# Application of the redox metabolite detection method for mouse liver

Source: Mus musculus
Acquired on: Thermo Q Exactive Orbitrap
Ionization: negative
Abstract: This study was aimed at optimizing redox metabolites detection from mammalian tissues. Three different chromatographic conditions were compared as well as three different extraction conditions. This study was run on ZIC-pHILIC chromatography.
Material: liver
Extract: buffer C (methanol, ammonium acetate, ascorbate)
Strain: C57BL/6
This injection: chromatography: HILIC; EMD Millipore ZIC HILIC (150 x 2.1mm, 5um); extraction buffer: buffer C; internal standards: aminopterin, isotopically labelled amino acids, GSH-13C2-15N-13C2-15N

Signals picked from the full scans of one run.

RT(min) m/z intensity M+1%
0.03 294.831 7.9e4 -
0.16 80.965 1.1e5 -
0.23 125.061 2.7e4 -
0.33 93.019 4.0e4 -
0.33 232.925 3.0e4 -
0.33 233.191 2.2e4 -
0.36 199.134 3.1e4 -
0.38 294.831 4.3e4 -
0.38 126.020 2.2e4 -
0.46 260.929 2.9e4 -
0.48 220.936 4.7e4 -
0.53 119.050 2.2e4 -
0.58 141.056 2.3e4 -
0.63 194.940 2.2e4 -
0.66 144.976 2.5e4 -
0.68 136.974 2.7e4 -
0.68 222.915 2.5e4 -
0.71 153.992 2.6e4 -
0.73 93.019 3.1e4 -
0.76 141.056 2.2e4 -
0.76 86.025 2.2e4 -
0.81 93.019 3.1e4 -
0.83 170.082 2.4e4 -
0.86 236.079 2.3e4 -
0.88 125.097 2.4e4 -
0.91 225.150 2.2e4 -
0.96 134.895 2.4e4 -
1.01 334.896 2.6e4 -
1.01 97.030 2.4e4 -
1.06 272.883 6.0e4 -
1.06 211.134 2.6e4 -
1.06 206.163 2.2e4 -
1.11 253.144 2.2e4 -
1.11 122.036 2.2e4 -
1.14 94.993 3.9e4 -
1.19 95.986 3.4e4 -
1.19 187.061 2.4e4 -
1.19 207.945 2.2e4 -
1.21 131.035 3.8e4 -
1.21 232.925 2.9e4 -
1.29 103.999 2.9e4 -
1.29 200.942 2.2e4 -
1.34 213.015 2.8e4 -
1.39 93.019 3.8e4 -
1.39 139.077 2.7e4 -
1.41 100.986 2.1e5 -
1.41 101.981 2.9e4 -
1.41 151.077 2.7e4 -
1.46 122.036 3.0e4 -
1.46 251.165 2.2e4 -
1.49 105.989 4.3e4 -
1.51 154.015 2.3e4 -
1.51 125.097 2.3e4 -
1.54 112.999 2.2e4 -
1.56 156.952 2.9e4 -
1.56 167.038 2.4e4 -
1.56 160.950 2.2e4 -
1.59 272.883 3.3e4 -
1.59 207.945 2.8e4 -
1.59 144.976 2.7e4 -
1.59 232.925 2.5e4 -
1.59 173.118 2.4e4 -
1.59 114.020 2.4e4 -
1.61 100.986 2.1e5 -
1.61 116.960 1.2e5 -
1.61 195.906 2.7e4 -
1.64 182.010 3.2e4 -
1.64 149.061 2.2e4 -
1.69 179.056 2.6e4 -
1.69 170.082 2.3e4 -
1.69 133.066 2.2e4 -
1.71 154.943 7.6e4 -
1.71 156.941 4.4e4 -
1.74 841.509 1.7e5 45
1.74 769.507 1.4e5 48
1.74 793.506 1.4e5 51
1.74 791.492 1.3e5 56
1.74 461.249 1.2e5 44
1.74 843.523 1.0e5 -
1.74 815.491 6.5e4 -
1.74 618.480 6.3e4 33
1.74 462.257 5.5e4 61
1.74 585.436 5.3e4 49
1.74 839.494 4.7e4 -
1.74 909.554 4.3e4 -
1.74 845.537 3.3e4 -
1.74 602.447 3.2e4 -
1.74 415.753 3.1e4 -
1.74 278.225 2.4e4 -
1.74 457.278 2.4e4 -
1.74 180.034 2.3e4 -
1.76 402.746 7.0e4 50
1.76 489.278 5.6e4 26
1.76 588.468 4.8e4 29
1.76 833.522 1.7e5 -
1.76 795.522 1.4e5 61
1.76 404.761 1.2e5 57
1.76 416.761 1.2e5 49
1.76 473.310 1.0e5 26
1.76 832.516 8.4e4 -
1.76 574.452 6.9e4 33
1.76 855.508 6.6e4 -
1.76 881.524 6.3e4 -
1.76 743.491 6.2e4 -
1.76 736.524 5.8e4 -
1.76 655.533 5.5e4 48
1.76 604.462 5.3e4 -
1.76 830.502 4.4e4 -
1.76 831.506 4.3e4 -
1.76 98.398 4.1e4 -
1.76 98.396 3.2e4 -
1.76 590.447 2.5e4 -
1.76 141.019 2.2e4 -
1.78 340.204 1.5e5 11
1.78 390.745 7.0e4 47
1.79 498.930 1.0e5 17
1.79 653.517 5.8e4 52
1.79 945.361 5.6e4 70
1.79 786.511 3.8e4 -
1.79 321.211 3.7e4 -
1.79 403.753 3.2e4 -
1.79 365.343 2.8e4 -
1.79 473.283 2.5e4 -
1.79 151.076 2.2e4 -
1.79 83.025 2.2e4 -
1.79 398.230 2.2e4 -
1.81 421.227 1.5e5 23
1.81 337.206 7.9e4 30
1.81 311.296 5.3e4 29
1.81 441.253 4.6e4 40
1.81 760.497 1.5e5 41
1.81 381.232 4.6e4 -
1.81 339.327 3.6e4 -
1.81 355.265 2.8e4 -
1.81 100.040 2.6e4 -
1.81 813.549 2.4e4 -
1.83 353.201 1.6e5 20
1.83 397.227 9.9e4 -
1.83 485.279 3.3e4 -
1.83 425.258 3.2e4 -
1.83 429.374 3.1e4 -
1.83 333.280 2.3e4 -
1.84 307.264 1.4e5 31
1.84 509.289 1.3e5 -
1.84 790.538 1.3e5 47
1.84 377.197 1.3e5 32
1.84 432.222 1.2e5 30
1.84 536.505 1.2e5 29
1.84 698.489 8.8e4 -
1.84 96.287 7.8e4 -
1.84 804.558 6.5e4 65
1.84 96.285 5.8e4 -
1.84 434.238 4.5e4 36
1.84 285.222 4.1e4 -
1.84 357.280 4.1e4 -
1.84 337.311 4.1e4 -
1.84 84.726 4.0e4 -
1.84 723.497 3.9e4 -
1.84 531.309 3.7e4 -
1.84 309.222 3.6e4 -
1.84 96.399 3.4e4 -
1.84 341.196 2.9e4 -
1.84 323.169 2.9e4 -
1.84 84.725 2.8e4 -
1.84 159.066 2.8e4 -
1.84 361.203 2.7e4 -
1.84 96.397 2.6e4 -
1.84 292.192 2.4e4 -
1.84 533.325 2.3e4 -
1.86 894.591 2.1e5 52
1.86 864.546 1.8e5 -
1.86 257.240 1.8e5 -
1.86 736.495 1.8e5 47
1.86 555.274 1.5e5 36
1.86 223.028 1.3e5 -
1.86 890.560 1.2e5 48
1.86 331.265 1.0e5 27
1.86 756.559 9.2e4 -
1.86 721.483 8.3e4 55
1.86 93.621 7.2e4 -
1.86 310.283 7.0e4 -
1.86 719.468 6.5e4 -
1.86 780.559 5.9e4 46
1.86 93.619 5.6e4 -
1.86 742.541 5.5e4 -
1.86 712.496 5.4e4 -
1.86 531.273 5.4e4 13
1.86 255.222 5.0e4 -
1.86 914.559 4.7e4 -
1.86 782.573 4.2e4 -
1.86 295.265 3.5e4 -
1.86 116.934 3.0e4 -
1.86 136.040 2.9e4 -
1.86 317.176 2.7e4 -
1.86 93.731 2.6e4 -
1.86 508.276 2.6e4 -
1.86 146.966 2.6e4 -
1.86 107.050 2.6e4 -
1.86 333.153 2.5e4 -
1.86 130.993 2.4e4 -
1.86 669.452 2.3e4 -
1.86 293.143 2.2e4 -
1.88 278.221 7.7e4 -
1.88 347.187 7.3e4 31
1.88 275.202 3.2e4 -
1.89 697.485 1.5e5 -
1.89 248.080 5.1e4 -
1.89 346.170 5.0e4 -
1.89 93.019 3.9e4 -
1.89 400.217 3.8e4 -
1.89 344.154 3.4e4 -
1.89 321.174 2.4e4 -
1.89 481.258 2.2e4 -
1.91 671.468 1.6e5 56
1.91 283.256 1.4e5 -
1.91 365.197 2.8e4 -
1.91 379.213 2.4e4 -
1.91 714.512 1.8e5 42
1.91 336.327 1.4e5 27
1.91 90.954 1.3e5 -
1.91 865.549 1.0e5 -
1.91 90.952 9.8e4 -
1.91 695.470 8.6e4 43
1.91 321.220 8.5e4 -
1.91 363.182 8.3e4 -
1.91 507.273 8.1e4 -
1.91 673.485 7.2e4 33
1.91 91.065 5.5e4 -
1.91 757.563 5.1e4 62
1.91 271.228 5.0e4 -
1.91 329.240 4.7e4 -
1.91 700.503 4.6e4 -
1.91 873.609 4.6e4 -
1.91 91.064 4.4e4 -
1.91 330.175 4.1e4 -
1.91 415.250 3.9e4 -
1.91 474.690 3.8e4 -
1.91 510.292 3.8e4 -
1.91 359.281 3.6e4 -
1.91 299.259 3.5e4 -
1.91 268.236 3.5e4 -
1.91 337.215 3.5e4 -
1.91 91.178 3.4e4 -
1.91 213.015 3.3e4 -
1.91 93.732 3.3e4 -
1.91 295.138 3.3e4 -
1.91 722.517 3.3e4 -
1.91 237.186 3.2e4 -
1.91 291.124 3.1e4 -
1.91 693.453 2.6e4 -
1.91 262.153 2.4e4 -
1.91 267.197 2.3e4 -
1.91 221.155 2.2e4 -
1.93 298.979 4.3e4 -
1.93 295.228 3.6e4 -
1.93 394.170 2.3e4 -
1.93 309.153 2.2e4 -
1.94 239.060 1.7e5 -
1.94 794.559 1.2e5 44
1.94 393.192 1.1e5 20
1.94 251.202 6.6e4 -
1.94 726.513 4.3e4 -
1.94 333.171 3.8e4 -
1.94 131.036 3.3e4 -
1.94 720.473 3.2e4 -
1.94 123.009 3.1e4 -
1.94 251.096 3.1e4 -
1.94 221.182 2.8e4 -
1.96 483.312 4.6e4 49
1.96 271.207 3.3e4 -
1.96 494.295 2.6e4 -
1.96 524.299 1.2e5 26
1.96 225.186 9.5e4 -
1.96 313.078 8.2e4 -
1.96 297.244 7.1e4 -
1.96 699.500 6.8e4 -
1.96 269.212 5.6e4 -
1.96 223.170 5.1e4 -
1.96 372.186 4.8e4 -
1.96 379.177 4.3e4 -
1.96 331.192 4.2e4 -
1.96 476.248 3.8e4 -
1.96 391.177 3.5e4 -
1.96 298.047 3.4e4 -
1.96 237.150 3.3e4 -
1.96 331.142 3.3e4 -
1.96 283.191 3.1e4 -
1.96 199.134 2.8e4 -
1.96 241.057 2.7e4 -
1.96 375.182 2.6e4 -
1.96 236.105 2.5e4 -
1.96 358.170 2.5e4 -
1.96 395.208 2.4e4 -
1.96 506.325 2.3e4 -
1.98 568.269 1.5e5 35
1.98 601.327 4.9e4 -
1.99 544.268 1.5e5 28
1.99 621.306 1.3e5 34
1.99 371.244 1.1e5 30
1.99 499.307 1.0e5 -
1.99 375.276 9.4e4 -
1.99 343.249 4.9e4 -
1.99 236.096 4.1e4 -
1.99 220.147 3.8e4 -
1.99 616.474 3.6e4 -
1.99 223.134 3.5e4 -
1.99 357.265 3.4e4 -
1.99 299.202 3.2e4 -
1.99 240.059 3.0e4 -
1.99 355.250 2.7e4 -
2.01 269.176 8.0e4 -
2.01 343.261 5.6e4 14
2.01 764.569 7.8e4 -
2.01 597.306 7.1e4 -
2.01 643.292 3.2e4 56
2.01 225.150 2.6e4 -
2.01 254.176 2.3e4 -
2.03 359.244 5.7e4 -
2.04 496.274 1.7e5 33
2.04 629.332 1.3e5 29
2.04 240.161 1.0e5 -
2.04 848.602 8.3e4 -
2.04 595.290 8.2e4 36
2.04 607.346 5.3e4 -
2.04 485.328 5.1e4 -
2.04 612.391 5.1e4 -
2.04 231.139 4.5e4 -
2.04 197.155 4.3e4 -
2.04 387.240 3.8e4 -
2.04 244.985 3.4e4 -
2.04 610.375 3.1e4 -
2.04 267.160 3.0e4 -
2.04 238.145 2.5e4 -
2.04 464.315 2.4e4 -
2.04 319.192 2.4e4 -
2.04 241.181 2.3e4 -
2.04 270.179 2.3e4 -
2.04 241.057 2.2e4 -
2.06 476.279 2.1e5 -
2.06 330.135 6.2e4 -
2.06 608.357 2.8e4 -
2.06 571.290 1.7e5 34
2.06 197.118 8.1e4 -
2.06 631.351 5.4e4 47
2.06 183.139 5.0e4 -
2.06 455.317 4.1e4 -
2.06 253.145 3.4e4 -
2.06 566.327 2.9e4 -
2.06 351.055 2.5e4 -
2.06 266.140 2.2e4 -
2.08 329.191 1.3e5 21
2.08 606.343 1.2e5 -
2.08 481.236 4.0e4 40
2.08 598.310 3.1e4 -
2.08 598.374 2.9e4 -
2.08 466.294 2.8e4 -
2.08 280.059 2.7e4 -
2.08 520.341 2.4e4 -
2.09 463.284 9.9e4 -
2.09 239.165 6.2e4 -
2.09 578.310 5.7e4 -
2.09 518.325 3.7e4 -
2.09 153.992 3.5e4 -
2.09 389.255 3.1e4 -
2.09 523.360 3.0e4 -
2.09 369.229 2.9e4 -
2.09 349.003 2.7e4 -
2.09 96.985 2.5e4 -
2.09 436.284 2.5e4 -
2.09 483.251 2.4e4 -
2.09 221.182 2.4e4 -
2.09 542.325 2.3e4 -
2.09 255.160 2.2e4 -
2.11 472.315 4.3e4 -
2.11 763.566 1.6e5 -
2.11 457.236 9.7e4 31
2.11 570.343 8.8e4 -
2.11 459.252 8.4e4 34
2.11 226.145 8.2e4 -
2.11 185.118 7.0e4 -
2.11 495.329 6.5e4 -
2.11 522.357 5.1e4 -
2.11 492.310 4.0e4 48
2.11 116.080 3.0e4 -
2.11 550.315 2.8e4 -
2.11 568.363 2.6e4 -
2.11 502.292 2.6e4 -
2.11 251.165 2.4e4 -
2.11 281.139 2.3e4 -
2.13 450.263 1.1e5 30
2.13 438.271 1.0e5 -
2.13 243.103 6.6e4 -
2.13 477.282 5.3e4 -
2.13 474.262 2.2e4 -
2.14 407.221 8.3e4 -
2.14 152.996 3.9e4 -
2.14 510.253 3.2e4 -
2.14 182.989 2.5e4 -
2.14 103.040 2.5e4 -
2.14 267.144 2.3e4 -
